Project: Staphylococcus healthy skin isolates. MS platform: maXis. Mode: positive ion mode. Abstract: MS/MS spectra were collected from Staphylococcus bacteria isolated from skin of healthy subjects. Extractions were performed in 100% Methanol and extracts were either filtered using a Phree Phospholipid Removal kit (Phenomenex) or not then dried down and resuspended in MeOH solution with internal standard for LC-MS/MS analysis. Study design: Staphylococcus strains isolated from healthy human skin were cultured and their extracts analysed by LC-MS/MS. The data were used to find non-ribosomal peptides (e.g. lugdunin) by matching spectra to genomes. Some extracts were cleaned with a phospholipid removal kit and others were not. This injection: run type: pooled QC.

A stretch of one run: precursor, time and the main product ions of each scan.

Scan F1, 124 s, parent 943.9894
943.9911/999 440.1800/280 219.1112/254 608.9492/162 700.1868/132 765.1631/125 677.8998/122 532.0704/112 694.7627/112 568.3945/109 602.6412/109 691.4045/96 441.1425/92 454.7110/92 539.9139/89 714.9305/73 930.1642/73 939.0809/66

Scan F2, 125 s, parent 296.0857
237.0714/999 236.0471/911 257.2348/822 269.0498/721 240.0707/708 221.2211/556 236.0072/481 197.9716/455 253.1502/430 268.0440/417 268.0049/367

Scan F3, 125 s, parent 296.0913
296.0924/999 236.0708/142 268.0542/122 239.2349/83 168.0767/77 82.9404/63 180.0779/50 257.2436/40 268.0268/40 237.0691/34

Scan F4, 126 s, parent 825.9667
825.9682/999 263.8733/372 245.9354/201 447.9366/189 539.9119/189 677.9261/171 581.9468/159 245.8989/153 439.9859/153 693.9597/150 717.7042/138 462.9839/129 248.0783/123 266.8886/123 247.9277/117 411.1578/117 716.8213/111 238.1270/105 823.0660/105 227.9213/102 439.7252/99 694.8768/99

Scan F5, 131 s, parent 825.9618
825.9705/999 583.9371/230 267.1503/208 270.9450/208 319.8908/202 267.0921/184 823.0458/178 581.9261/165 259.9539/156 362.8983/156 357.9064/144 752.8474/141 545.1577/132 690.0865/132 266.8773/129 533.9261/129 581.9828/123 621.1401/123 337.8924/116 365.1786/116 467.9004/116 766.8594/116

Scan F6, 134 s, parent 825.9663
825.9668/999 309.9368/279 265.9036/266 653.6469/262 693.9744/256 327.9940/225 303.0085/198 266.8784/178 350.9454/175 441.7768/161 253.0811/158 248.9782/155 516.6773/155 336.8777/151 597.0951/151 262.8961/141 548.8021/141 561.9398/138 243.8918/135 420.8450/128 521.8904/128 581.9988/128

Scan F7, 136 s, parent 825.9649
825.9678/999 471.9081/173 337.8994/157 331.9734/146 169.1333/144 469.9402/141 559.9468/141 693.9492/139 353.8557/115 531.8629/115 711.8063/115 245.8854/112 561.9250/107 251.1229/104 355.8799/104 358.8850/104 335.8970/101 337.8758/101 822.0145/96 254.9238/93 448.8116/93 261.1101/91

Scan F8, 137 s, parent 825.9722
825.9655/999 329.9784/206 339.9488/153 245.8940/147 749.1505/121 821.9959/121 560.9552/118 344.8352/115 284.8743/102 460.7256/102 583.8893/102 421.9215/99 265.9018/96 339.9012/94 693.9031/86 822.1060/86 469.9263/80 691.9313/80 695.9372/80 429.2534/78 210.9243/75 622.9074/75

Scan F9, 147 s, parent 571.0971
301.0720/999 293.0148/238 302.0739/162 303.0644/98 294.0154/72 280.0919/23 319.0876/23 303.0339/22

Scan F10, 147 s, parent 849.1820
301.0709/999 302.0717/125 293.0123/121 808.0018/104 303.0685/72 579.1639/52 571.1061/40 279.0837/33 572.0887/21

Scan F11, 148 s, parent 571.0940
301.0699/999 302.0751/188 293.0135/176 303.0712/57 271.0319/43

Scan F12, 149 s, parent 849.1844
301.0720/999 808.0000/588 807.9388/155 809.0073/154 675.9771/133 302.0810/113 326.9845/91 695.9857/83 809.0594/82 299.9289/78 326.9534/73 359.9403/71 291.9337/64 436.9232/63 427.9080/60 308.9767/59 245.9265/58 293.0246/58 300.9939/58 563.9623/57 271.0291/54 597.9988/54

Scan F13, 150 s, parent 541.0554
271.0315/999 272.0376/242 321.9326/101 108.0448/91 453.9525/91 235.9457/86 81.0720/85 175.9982/85 248.9213/85 273.0081/85 523.9475/83 265.0995/82 431.8963/82 245.9387/77 156.0103/74 228.9200/74 489.1343/74 387.8589/70 519.0020/70 246.0320/68 272.0086/61 330.9591/59

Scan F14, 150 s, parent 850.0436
807.9881/999 809.0077/279 850.0403/274 563.9548/224 675.9758/153 543.9418/116 301.0674/112 185.0723/101 245.9305/96 807.8879/91 237.9625/81 227.9261/78 472.9258/72 276.9473/67 635.9545/65 256.9651/63 243.9402/61 233.1216/57 676.9738/57 694.0042/57 319.9220/56 225.9234/55

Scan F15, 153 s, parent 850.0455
808.0042/999 675.9776/230 809.0077/137 319.9463/110 299.9276/80 810.0150/76 327.9653/72 360.9222/70 563.9672/70 442.0115/67 248.9289/65 339.9423/65 635.9730/65 297.9219/63 543.9621/59 296.9825/55 317.9578/54 246.9224/53 431.9461/52 432.9240/52 676.9810/51 271.9333/49

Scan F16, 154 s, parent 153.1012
153.1004/999 152.0850/179 153.0774/170 151.9955/113

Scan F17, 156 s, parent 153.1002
153.1016/999 148.9842/284 135.0994/242 109.0711/189 123.0757/182 110.0785/163

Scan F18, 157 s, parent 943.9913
394.8498/999 469.8290/860 411.9294/722 342.7652/652 833.7676/625 360.9758/611 274.8180/597 698.5516/597 154.0333/555 893.9532/541 756.2374/513 715.8535/444 404.9891/430 377.8799/403 520.9906/389 535.9189/389 602.0618/389 668.8944/361 733.6721/361 710.0570/347 281.0088/305 561.9141/278

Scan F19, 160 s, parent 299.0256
299.0222/999 184.0037/514 257.2429/172 148.0500/153 241.0932/99 199.0264/97 183.9699/93 108.0472/89 239.2305/88 180.0108/72 120.0409/67 255.1567/58 267.9975/58 178.0056/56 283.1413/52 116.0283/50 294.3222/42 257.3201/19 296.3247/14

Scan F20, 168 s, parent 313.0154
313.0140/999 184.0020/464 266.9058/203 120.0380/184 219.0343/175 184.0750/163 191.9688/141 136.0444/138 289.0905/101 234.1282/98 185.9898/86 279.2355/86 220.0308/77 214.1300/43

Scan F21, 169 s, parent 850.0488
808.0005/999 850.0426/799 808.9817/262 807.8808/115 675.9907/100 299.9297/87 411.9365/82 451.9626/72 543.9612/69 452.9557/65 245.9240/64 451.9312/60 655.9600/54 155.9722/53 543.9205/53 563.9604/48 610.8201/48 450.9654/48 235.9746/47 247.9264/47 481.9867/47 195.0063/45

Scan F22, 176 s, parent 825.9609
677.9033/999 304.1534/952 451.9196/921 339.9146/874 297.9143/812 245.8835/781 448.8934/734 263.9069/718 315.9433/718 465.9198/718 263.8809/671 654.0828/671 694.9925/656 267.1140/593 509.9516/578 789.1056/578 739.8549/546 335.9035/531 305.1457/515 466.9013/515 314.7823/500 823.0251/437

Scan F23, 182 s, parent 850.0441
807.9968/999 850.0554/622 808.9872/238 675.9866/171 807.9162/126 319.9288/123 299.9194/99 451.9552/83 543.9586/79 227.9216/64 676.9982/64 225.9089/60 695.9855/60 243.9418/59 250.9053/56 563.9512/55 627.9559/51 439.9782/50 248.8815/47 613.8533/47 678.9555/47 183.9500/46

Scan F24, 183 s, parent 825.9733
825.9641/999 335.9036/219 581.9176/207 210.8474/201 765.7090/171 261.9070/168 293.0125/165 247.8996/159 265.8668/156 409.4519/150 247.9300/144 560.9528/138 178.0866/135 546.9625/135 624.9520/129 266.8802/126 465.9793/126 580.8502/123 312.7946/114 416.9687/114 248.0023/108 466.5686/108

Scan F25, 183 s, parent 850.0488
807.9952/999 850.0373/278 809.0073/147 319.9391/84 387.9546/67 675.9839/63 808.9513/63 317.9467/61 563.9551/60 676.9829/60 211.1312/58 339.9338/55 228.9124/53 694.0120/50 411.9309/50 448.0126/48 614.9847/48 693.9717/48 810.0197/47 543.9473/45 696.0082/44 245.8990/42

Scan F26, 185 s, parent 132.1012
86.0964/999 132.0989/918 90.9764/170

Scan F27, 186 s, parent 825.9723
825.9760/999 581.9190/209 459.9295/206 822.0104/194 247.9308/164 577.9762/157 693.9061/157 632.0420/154 575.6683/127 412.8849/124 469.1658/124 576.8320/115 753.5965/115 340.8948/112 693.9498/112 458.2027/109 584.8436/109 823.0266/109 345.2338/100 337.8824/97 382.0284/97 329.1672/91

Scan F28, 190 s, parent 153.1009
153.0971/999 123.0984/194

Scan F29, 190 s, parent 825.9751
825.9678/999 245.8975/285 693.9318/215 317.8940/193 268.8255/182 579.9402/160 220.1090/157 461.9949/151 823.0322/151 244.8626/145 250.9063/134 335.8976/131 723.2083/131 219.0566/129 575.8633/129 286.8689/126 533.9448/112 345.9345/109 337.8915/104 254.9192/101 267.1043/101 263.8977/98

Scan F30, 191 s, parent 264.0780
264.0815/999 196.9606/104 140.9987/84 198.0841/84 241.0819/75 198.9526/67

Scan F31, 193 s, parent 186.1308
167.1255/999 181.1250/660 163.1111/603 161.9738/594 85.0655/471 127.0950/471 145.9517/311 163.9376/302

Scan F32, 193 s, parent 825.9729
825.9784/999 823.0362/246 733.3478/205 250.8858/172 272.9305/172 282.7510/169 261.9212/166 822.9670/166 693.9496/163 357.8894/160 264.8893/145 539.9058/145 469.8018/139 394.8469/136 754.0120/136 268.0919/133 821.5081/133 436.7170/130 469.8837/130 335.9030/127 787.1440/122 550.2610/119

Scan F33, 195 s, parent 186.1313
163.1124/999 163.9677/906 125.0528/839 127.0974/786 163.0792/746 117.0711/719 161.0958/693 139.0172/666 167.0617/653 145.1028/626 128.9226/599 162.0350/573 180.9878/559 181.1235/559 133.1017/546 151.9567/546 171.0063/466 157.1170/360 169.9515/173

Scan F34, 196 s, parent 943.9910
943.9927/999 234.1476/214 246.1203/202 456.9411/202 513.3191/196 296.9930/187 582.7064/175 464.0959/162 552.9954/153 415.2335/150 516.8622/150 321.9992/147 441.0276/147 709.0898/144 282.8248/141 794.6839/120 901.9686/105 504.0570/99 513.0382/99 459.2961/96 348.1695/90 508.9123/90

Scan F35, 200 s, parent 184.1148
161.0997/999 159.9693/427 158.0535/311 155.1163/283 123.0898/237 147.9670/125 178.9567/56

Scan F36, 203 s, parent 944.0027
943.9941/999 579.0776/159 242.0943/150 557.1647/121 219.1111/117 339.9571/112 507.9981/109 522.9405/107 563.7510/105 330.9400/102 233.1311/97 494.8326/90 683.1599/88 267.1081/86 514.8333/83 212.0868/81 378.8802/74 533.8779/71 364.7883/69 291.2240/64 536.7536/64 640.9879/64

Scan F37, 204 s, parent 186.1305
163.1130/999 186.1320/655 176.0565/596 96.9753/529 163.0898/504 181.1264/495 143.0847/487 181.9224/478 143.9932/420 144.0835/386

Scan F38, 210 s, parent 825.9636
825.9702/999 693.9448/406 285.8945/252 201.9279/234 678.9748/223 695.9420/212 238.9530/194 251.1423/190 302.1358/187 449.9116/187 235.0713/179 520.9566/176 245.8836/172 427.8977/161 211.1309/157 561.9227/150 337.9060/146 603.7853/143 358.8925/139 379.9151/135 471.2148/135 470.9274/124

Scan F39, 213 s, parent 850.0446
807.9987/999 850.0443/330 809.0084/138 808.9548/132 655.9805/103 431.9517/90 675.9779/69 543.9484/63 333.0433/61 359.9345/57 521.9526/46 366.9491/44 577.8544/44 227.9277/44 416.9276/43 449.9634/41 619.0820/41 369.9878/41 321.9010/39 675.8488/39 635.8508/38 452.9462/38

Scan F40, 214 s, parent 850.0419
807.9979/999 850.0485/600 809.0183/145 675.9859/134 319.9341/110 807.8719/87 563.9667/67 267.1133/62 808.9559/62 299.9281/55 248.9162/54 655.9592/53 175.9962/49 543.9495/49 228.9118/47 359.0372/46 286.9483/45 647.2873/45 252.9740/43 227.9259/39 247.9314/39 660.9617/39

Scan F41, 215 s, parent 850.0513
807.9968/999 850.0397/393 809.0417/122 563.9653/119 808.9772/109 236.9572/107 675.9375/82 807.8320/81 543.9492/75 676.0008/73 807.9001/71 523.9611/67 397.0491/64 406.9909/64 677.0007/63 452.9394/62 635.9808/61 211.1398/59 221.9449/54 351.9490/53 274.9615/52 359.9637/52

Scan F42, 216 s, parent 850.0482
808.0007/999 675.9758/261 850.0480/198 809.0131/192 655.9557/124 808.9800/115 807.8961/92 523.9532/90 227.9218/88 299.9476/79 360.9319/77 263.9021/70 320.9315/70 810.0120/64 308.9725/63 175.9842/62 276.9852/61 246.9188/57 431.9502/54 543.9625/54 250.9016/50 236.9598/49

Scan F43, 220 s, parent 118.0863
118.0881/999 117.9593/199 118.0668/110 118.2253/43

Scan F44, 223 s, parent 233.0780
233.0812/999 215.1992/234 217.0885/223 215.1406/159 217.8277/53

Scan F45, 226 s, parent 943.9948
944.0051/999 116.1331/140 524.9878/140 223.0982/126 527.0592/126 183.1458/119 378.0233/119 782.0543/104 603.5851/99 694.9069/94 766.9759/94 553.1170/90 471.0928/82 233.0724/80 405.8920/80 477.7679/80 712.9073/77 473.6793/75 560.9541/75 711.3281/73 780.6882/73 385.7332/70

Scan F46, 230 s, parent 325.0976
325.0941/999 294.1818/184 285.2857/182 156.0032/174 295.1931/164 297.0647/160 157.0020/108 285.0827/106 294.1142/90 170.0847/88 303.2805/86 249.2632/82 214.1093/80 305.0029/80 266.0455/76 296.0639/74 309.2074/70 303.0789/34

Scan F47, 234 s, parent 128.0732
128.0713/999 100.9896/172

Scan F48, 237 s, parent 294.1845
236.0315/999 266.0366/926 210.0721/890 252.0466/836 251.1876/654 233.0544/617 279.1807/200

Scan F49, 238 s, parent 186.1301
163.1132/999 186.1308/488 181.1225/374 164.1178/200 145.1045/157 99.0640/129 175.0503/113 182.1339/100 127.0932/76 181.9502/68 117.0673/61 167.1439/51 140.9594/29 184.1320/22

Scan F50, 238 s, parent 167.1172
167.1170/999 143.9962/697 84.9622/405 99.0577/219 124.0875/186 120.0831/171

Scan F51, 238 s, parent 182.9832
159.9665/999 150.9154/663 97.9702/479 140.0994/387 177.9816/377 160.9631/336 136.9111/224 148.9998/112

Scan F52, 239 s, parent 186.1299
186.1306/999 163.1153/637 127.0929/146 164.1074/101 142.1167/89 163.9524/87 181.1291/87 182.0474/82 163.0816/59 145.1032/30

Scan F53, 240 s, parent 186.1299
186.1291/999 163.1158/347 175.0833/150 89.0424/148 141.0871/139 116.9847/134 124.1210/127 180.0161/111 97.0516/102 181.1234/97 94.0374/95 181.0189/90 145.1061/88 162.9107/79 163.0919/55

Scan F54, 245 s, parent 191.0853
191.0856/999 189.0744/193 189.0543/179 172.0247/98 177.0907/79

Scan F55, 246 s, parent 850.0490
807.9991/999 850.0583/566 675.9703/158 809.0127/143 807.9168/120 735.6833/118 299.9277/99 463.9443/92 258.9612/88 268.1597/76 807.8272/68 495.9672/66 249.8983/65 215.9645/64 267.1118/64 307.9713/64 563.8729/64 221.9487/63 245.9317/63 342.9096/60 227.9258/59 635.8224/59

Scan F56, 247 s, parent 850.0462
808.0080/999 850.0492/511 809.0063/401 807.9137/174 563.9603/135 695.9704/112 245.9339/105 810.0083/93 451.9797/84 675.8593/82 287.9427/80 227.9266/77 257.9645/72 297.8899/66 228.9173/65 308.9295/64 513.2974/64 543.9392/64 327.9204/62 248.9111/58 411.9397/56 320.9171/54

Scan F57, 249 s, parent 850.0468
808.0015/999 850.0448/465 675.9725/192 808.9978/143 543.9645/120 268.9153/87 807.8937/87 655.9943/80 245.9399/73 286.9558/72 561.9479/71 583.9670/70 248.9202/66 249.9100/65 292.9264/62 276.9649/61 643.9975/60 326.9660/59 810.0326/58 234.9577/57 469.9221/57 227.9373/56

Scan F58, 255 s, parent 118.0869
118.0867/999 100.0379/147

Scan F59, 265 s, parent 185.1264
185.1242/999 137.0410/270 112.1029/246 163.1183/218 178.9602/190 144.0028/181 172.9668/51

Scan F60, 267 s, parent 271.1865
271.1852/999 211.1468/217 211.1313/204 260.9215/168 247.2261/151 242.1939/135 187.0624/96 89.0565/63

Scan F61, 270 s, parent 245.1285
120.0798/999 159.0167/980 124.0889/867 126.0713/678

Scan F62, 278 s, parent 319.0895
268.0845/999 258.0464/813 298.0837/779 240.0594/762 238.0505/711 317.0502/694 213.1159/626 287.1889/440 212.1126/406

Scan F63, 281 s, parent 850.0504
808.0019/999 850.0530/316 808.9969/239 299.9247/137 675.9870/128 563.9648/127 693.9644/85 319.9348/77 165.9400/74 406.9268/74 451.9524/70 431.9667/67 655.9618/66 165.1389/63 247.0146/63 635.8713/63 393.1386/62 245.9357/59 221.9522/55 368.9660/55 443.0999/55 539.1282/55
